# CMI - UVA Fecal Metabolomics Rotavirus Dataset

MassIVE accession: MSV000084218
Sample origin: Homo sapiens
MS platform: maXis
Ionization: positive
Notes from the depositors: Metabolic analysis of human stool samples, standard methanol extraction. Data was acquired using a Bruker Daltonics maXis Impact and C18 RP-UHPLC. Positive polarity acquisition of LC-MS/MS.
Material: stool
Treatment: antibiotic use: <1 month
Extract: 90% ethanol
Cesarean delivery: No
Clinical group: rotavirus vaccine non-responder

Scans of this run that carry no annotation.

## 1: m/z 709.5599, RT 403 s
strong (>30%): 353.2679 379.2835
medium (5-30%): 354.2704 380.2873 363.2668
weak (<5%): 363.7697 381.2908

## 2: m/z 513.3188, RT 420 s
strong (>30%): 513.3206
medium (5-30%): 510.4388 510.3994 511.4291 492.3897
weak (<5%): 511.3997 381.3514 511.3391 493.3846 165.0581 195.1227 192.9289 147.1197 244.0918 510.2650 510.3053 81.0674 117.0709

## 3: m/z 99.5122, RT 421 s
strong (>30%): 97.0104 98.0061 88.0035
medium (5-30%): 83.8822 83.9953 97.9511 87.9247 93.0050 78.9989 79.9953

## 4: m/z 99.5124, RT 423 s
strong (>30%): 97.0089 78.9989
medium (5-30%): 88.0016

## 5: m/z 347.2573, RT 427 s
strong (>30%): 77.0050 91.0545 243.1912 135.9212 156.9915 235.1347 93.0691 145.1051 154.0050 291.0611 109.0961 205.0397 345.1527 308.2773 195.1203 99.0399 195.1709 309.2591

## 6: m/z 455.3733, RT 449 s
strong (>30%): 455.3782 107.0854
medium (5-30%): 97.0994 81.0692 125.0951 149.1024 141.0686 79.0527 187.1464 452.3770 180.0852 200.1339 121.1002 105.0344 441.4147 140.1482 209.1979 93.0686

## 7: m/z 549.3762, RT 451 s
strong (>30%): 549.3756
medium (5-30%): 547.3583
weak (<5%): 109.1041 115.9632 481.9975 165.0938 467.2105 547.4530 211.0976 428.2193 523.0414 546.3970 110.1010 187.0556 193.1227 142.0785 546.4797 137.1379

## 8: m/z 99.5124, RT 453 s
strong (>30%): 97.0092 88.0043 98.0076
medium (5-30%): 79.9963 89.0016 78.9990 93.0016
weak (<5%): 87.0047 97.0819 75.9464 92.9464 96.9439 83.0864

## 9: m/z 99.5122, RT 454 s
strong (>30%): 97.0091 88.0042
medium (5-30%): 98.0071 89.0018 79.0023
weak (<5%): 79.9980 78.9291 83.9973

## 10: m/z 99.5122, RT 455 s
strong (>30%): 97.0084 88.0034
medium (5-30%): 89.0022 79.9985 98.0035 78.9985 83.9978

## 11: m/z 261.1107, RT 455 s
strong (>30%): 261.1116
medium (5-30%): 153.9772 111.0332 243.8843 81.0712 178.9879 190.1029 133.0944 126.0582 116.9698 150.9449 243.2088 138.0665 146.0970 76.9321 140.1201 157.0055 220.8681

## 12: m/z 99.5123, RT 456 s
strong (>30%): 97.0091 88.0031
medium (5-30%): 78.9988 98.0083 88.9995 83.9968

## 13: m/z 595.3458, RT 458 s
strong (>30%): 595.3497
medium (5-30%): 593.3921 137.0970
weak (<5%): 149.0592 593.3453 167.0754 190.8944 496.1806 180.1630 173.0467 241.1288 297.1939 540.2982 410.8962 421.3452 593.4451 121.0720 127.0407

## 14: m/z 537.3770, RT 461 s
strong (>30%): 520.4148 537.3807 521.4172
medium (5-30%): 364.2282 134.0841 534.4629 254.1817 279.2020 535.3720 214.0862 256.1323 370.2193 534.3721 469.1646 242.1144 256.0497 431.4355 168.0428

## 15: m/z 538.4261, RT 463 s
strong (>30%): 520.4145 538.4268 521.4199
medium (5-30%): 338.2120 313.2812 522.4321 202.0862 214.0839 536.4073 133.0985 365.2174 518.3957 208.1189 535.4100
weak (<5%): 390.2317 250.1241 536.4845 532.8823

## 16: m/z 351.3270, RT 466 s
strong (>30%): 95.0873 245.2296 97.0996 263.2355 331.3033 175.1516 137.0922
medium (5-30%): 98.0681 103.0788 111.1188 197.1859 207.1730 81.0673 151.1182 77.0049 153.1260 139.1131 246.2409

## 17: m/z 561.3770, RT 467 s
strong (>30%): 561.3801
medium (5-30%): 310.3113 282.2783 559.4009 559.3347 558.4401 264.2700 211.1676 299.3082
weak (<5%): 327.3351 165.0890 250.1166 176.1493 317.0996 279.2569 309.3102 424.1897 111.1205

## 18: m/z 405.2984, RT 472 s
strong (>30%): 405.2998 149.0576
medium (5-30%): 150.0605 403.2778 163.0781 149.0101 127.0785 137.1420 149.1298 244.0773 138.0698 142.0812 177.0105 329.1151
weak (<5%): 187.1136 203.1391 205.1078 183.2124

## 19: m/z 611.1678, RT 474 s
strong (>30%): 355.0728 225.0448 371.1024 285.0104 223.0653 356.0730 266.9985 207.0328 299.0658 609.3662
medium (5-30%): 429.0925 608.4280 226.0453 357.0659 268.9807 286.0085 190.9987 372.1075

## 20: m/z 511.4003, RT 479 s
strong (>30%): 511.4008 509.3726 189.1108 81.0683 123.1159 125.0959 247.2380 118.0859 151.1131 97.1020
medium (5-30%): 265.2510 85.1039 493.3908 83.0865 107.0833 119.0848 509.2405 255.1697

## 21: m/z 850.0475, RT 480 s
strong (>30%): 808.0012
medium (5-30%): 809.0022 675.9868 227.9259 245.9379 228.9120 299.9292 359.9505 563.9643 247.9306 319.9418 193.1242 847.5766 523.9465
weak (<5%): 266.1312 171.0924 212.9161 215.9679

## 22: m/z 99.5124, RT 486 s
strong (>30%): 97.0109 88.0045 89.0037
medium (5-30%): 98.0072 78.9978 97.9535

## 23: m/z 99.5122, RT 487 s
strong (>30%): 97.0091 88.0043
medium (5-30%): 98.0050 78.9990 96.9692 83.9954
weak (<5%): 84.0203 82.0627

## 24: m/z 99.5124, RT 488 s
strong (>30%): 97.0112
medium (5-30%): 98.0069 88.0028 97.0910 78.9995 84.9914 79.9977 92.9473

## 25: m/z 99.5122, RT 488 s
strong (>30%): 97.0100 88.0042 98.0082
medium (5-30%): 93.0011 78.9974 79.9956 79.9823 97.9556 91.0019
weak (<5%): 84.9180

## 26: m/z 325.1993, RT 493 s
strong (>30%): 325.1994 279.9038
medium (5-30%): 115.9588 263.8947 116.9712 243.8847 261.8779 76.9339 261.8971 217.8496 111.0853 279.9505 79.0539 215.8925 97.0626 229.9026 246.1974 246.8943

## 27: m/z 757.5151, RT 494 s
strong (>30%): 757.5186
medium (5-30%): 135.1170 365.1361
weak (<5%): 475.2446 755.5816 505.3275 284.1666 183.9973 109.1046 262.2505 337.1069 139.0706 167.0298 108.0875 542.4817 81.0308 184.0750 531.3882

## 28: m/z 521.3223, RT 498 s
strong (>30%): 521.3226
medium (5-30%): 466.3397 466.8399 467.3345 519.4023 468.3370 429.3771 518.3929 476.8422 519.3217 260.0884
weak (<5%): 468.8374 467.0247 336.0887 475.3399 178.0008 293.0795 346.7352

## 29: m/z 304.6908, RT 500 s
strong (>30%): 139.9881 109.1022 205.2013 161.0950 173.9740 118.9670 191.0858
medium (5-30%): 115.9650 171.9757 165.0689 116.9712 121.1021 199.1462 126.9683 227.1421 148.9588 127.1064 279.9089

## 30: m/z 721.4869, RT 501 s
strong (>30%): 721.4879
medium (5-30%): 558.5139 540.5023 719.4825 189.1104 227.1326 621.3260 95.0844 217.1047 239.2277 519.4051 718.5518 235.1393 228.1478 135.1153 368.2289 592.4606
weak (<5%): 185.1534

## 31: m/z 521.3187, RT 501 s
strong (>30%): 521.3128
medium (5-30%): 81.0675 519.3647 519.4019 109.1011 155.0226 467.3403 175.1158 518.3942 102.0689 93.0697 209.1187 189.1575 505.5063 491.3707 121.0802 300.0605 406.2422

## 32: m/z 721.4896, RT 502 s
strong (>30%): 719.5421 533.3784 95.0856 558.5015 131.0840 165.0890 719.4684 109.1015 311.1697 558.5293 337.2480 189.1265 227.1350 508.3281 144.1050 211.1302 399.2627 540.4996

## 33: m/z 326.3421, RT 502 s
strong (>30%): 326.3429
medium (5-30%): 279.9044 116.9710 88.0748 263.8918 261.8935 217.8873 121.0995 238.8719 215.8890
weak (<5%): 210.8902 243.8840 181.0552 193.1230 95.0502 229.0019 113.0586 115.9623

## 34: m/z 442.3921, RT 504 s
strong (>30%): 76.0403
medium (5-30%): 205.1929 279.1299 295.2053 155.9864 97.0315 422.3699 123.1143 396.3888 179.0685 137.0081 389.3800 431.3547 81.0678 147.1139 184.0390 349.3519 428.4170

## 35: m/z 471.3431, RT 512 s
strong (>30%): 471.3474
medium (5-30%): 215.1077 149.0577 309.2752 105.0313
weak (<5%): 216.1080 105.0710 197.0816 279.2323 101.0594 468.3737 345.1988 121.1064 451.3565 169.0084 110.0669 133.1024 271.1334

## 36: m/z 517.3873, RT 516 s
strong (>30%): 517.3883 233.1155
medium (5-30%): 234.1213 235.1312
weak (<5%): 515.3696 261.1507 81.0688 123.0390 251.1265 264.2773 105.0691 211.1371 195.1366 321.2786

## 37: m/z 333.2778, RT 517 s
strong (>30%): 333.2827 149.0617 92.0617 158.9837 91.0519 125.9862 255.1272 240.2636 207.0363 267.8850 81.0678 121.1010 145.0062 172.0177 201.8586 219.2105 236.1279 327.8973

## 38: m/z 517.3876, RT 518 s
strong (>30%): 233.1164 517.3882
medium (5-30%): 234.1212 321.2777 515.3672 235.1347 322.2818 95.0846
weak (<5%): 163.0720 197.0820 93.0710 515.4360 237.2214 299.0617 163.1149 79.0543 503.4443 171.1144

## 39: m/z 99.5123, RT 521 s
strong (>30%): 97.0096 88.0041
medium (5-30%): 78.9988 98.0088 83.9973 88.9992 91.0065
weak (<5%): 97.0391

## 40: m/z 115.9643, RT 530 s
strong (>30%): 115.9640
medium (5-30%): 75.9348 97.0624 110.9605
weak (<5%): 98.0675

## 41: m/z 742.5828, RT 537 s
strong (>30%): 299.0630 262.2548 149.0454 359.0297 724.5745
medium (5-30%): 429.0949 562.5211 300.0630 503.1092 281.0523 355.0712 239.0983 225.0461 544.5123 147.0672 344.9791 267.0012 221.0872

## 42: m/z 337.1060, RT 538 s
strong (>30%): 337.1050
medium (5-30%): 100.0767 175.1468 268.3037 321.3159 320.3319 171.1217 107.0525 86.0599 295.0342 155.0110 335.2085 81.0700 114.0920 176.9686
weak (<5%): 186.9876 174.1056 179.1787

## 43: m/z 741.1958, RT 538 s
strong (>30%): 299.0616 149.0461 359.0307 167.0563 225.0447
medium (5-30%): 262.2536 300.0612 239.0989 503.1100 281.0517 221.0835 355.0691 429.0887 415.0345 147.0664 344.9749 430.0944 240.0993

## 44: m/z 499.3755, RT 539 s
strong (>30%): 499.3748 243.1362
medium (5-30%): 163.1138
weak (<5%): 215.1102 163.0723 170.1035 209.0100 158.0993 197.1060 142.0856 354.1053 79.0510 110.0732 212.1760 456.3987 142.9728 155.0940 219.1337

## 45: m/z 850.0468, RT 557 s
strong (>30%): 808.0000
medium (5-30%): 846.6357 808.9975 847.6381 850.0457 675.9806 845.6368
weak (<5%): 245.9366 655.9717 693.9958 319.9348 236.9589 175.9866 227.9224 164.9596 543.9623 228.9141 563.9582

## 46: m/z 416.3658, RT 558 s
strong (>30%): 151.0755 416.3660
medium (5-30%): 191.1100 150.0676 152.0797 124.0841 135.0804 123.0824 122.0714 177.0880
weak (<5%): 137.0611 95.0865 163.0773 205.1243 161.0990 373.3029 133.1032 135.1226

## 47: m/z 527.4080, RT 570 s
strong (>30%): 527.4091
medium (5-30%): 250.2536 251.2549 243.1366 264.2707
weak (<5%): 215.1046 268.2640 506.4842 236.2258 524.4326 81.0704 222.2247 135.1156 177.1360 270.2466 507.5038 133.0951 124.0386

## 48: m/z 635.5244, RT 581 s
strong (>30%): 635.5241
medium (5-30%): 108.0856 633.5036 227.2019 283.2625 632.4890 99.0806 603.5321 319.1910 117.0893 215.1453 166.1281 93.0695 261.2188 131.0854
weak (<5%): 255.2347 195.1491 235.1579

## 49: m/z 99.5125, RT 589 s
strong (>30%): 97.0089 88.0039
medium (5-30%): 98.0008 89.0036

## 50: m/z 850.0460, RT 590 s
strong (>30%): 808.0010
medium (5-30%): 809.0066 675.9734 227.9251 245.9372 543.9637 850.0458 319.9331 228.9096 299.9280 655.9794 563.9695
weak (<5%): 183.9550 569.3530 583.9759 255.2350 165.9447 635.9756

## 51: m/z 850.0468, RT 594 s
strong (>30%): 808.0021
medium (5-30%): 809.0099 675.9794 850.0496 245.9361 847.6353 225.9330 227.9252 167.9389 523.9497 258.9633 246.9152 543.9742 810.0035
weak (<5%): 175.9928 228.9117 411.9470 431.9599

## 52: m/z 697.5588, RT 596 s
strong (>30%): 697.5605
medium (5-30%): 401.2280
weak (<5%): 695.5432 637.4856 87.0455 281.2475 425.3865 149.0999 694.4980 561.4500 694.2899 386.2015 256.2343 237.1123 329.2269 339.2213 681.4532 161.1315

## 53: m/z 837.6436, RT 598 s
strong (>30%): 837.6420
medium (5-30%): 835.6256
weak (<5%): 109.1013 834.6702 308.2503 557.3987 835.5816 613.4896 834.5980 142.0924 189.0187 285.1446 123.1168 452.2163 835.6807 836.0327 174.0998 563.9940

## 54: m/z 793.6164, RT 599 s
strong (>30%): 793.6146
medium (5-30%): 791.5901 239.1221 483.2634
weak (<5%): 789.6109 409.7867 790.5416 313.2039 139.0735 511.2954 262.2548 365.2122 137.0563 315.1596 497.3241 307.2651 789.5504 744.8206

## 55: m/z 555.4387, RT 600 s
strong (>30%): 555.4396
medium (5-30%): 243.1384 244.1378 553.2858 160.9460 121.1023 472.7650 507.2051
weak (<5%): 109.0624 553.4770 209.1179 215.1042 176.0670 274.1642 134.0925 267.1217 389.0186 330.1285

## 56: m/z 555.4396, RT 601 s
strong (>30%): 555.4389
medium (5-30%): 243.1379 553.2847 142.9400 552.4666 90.9752 244.1221 552.2630 97.1018 247.9294
weak (<5%): 133.0994 147.1188 260.2058 553.2382 123.1196 221.1180 273.2106 227.1655
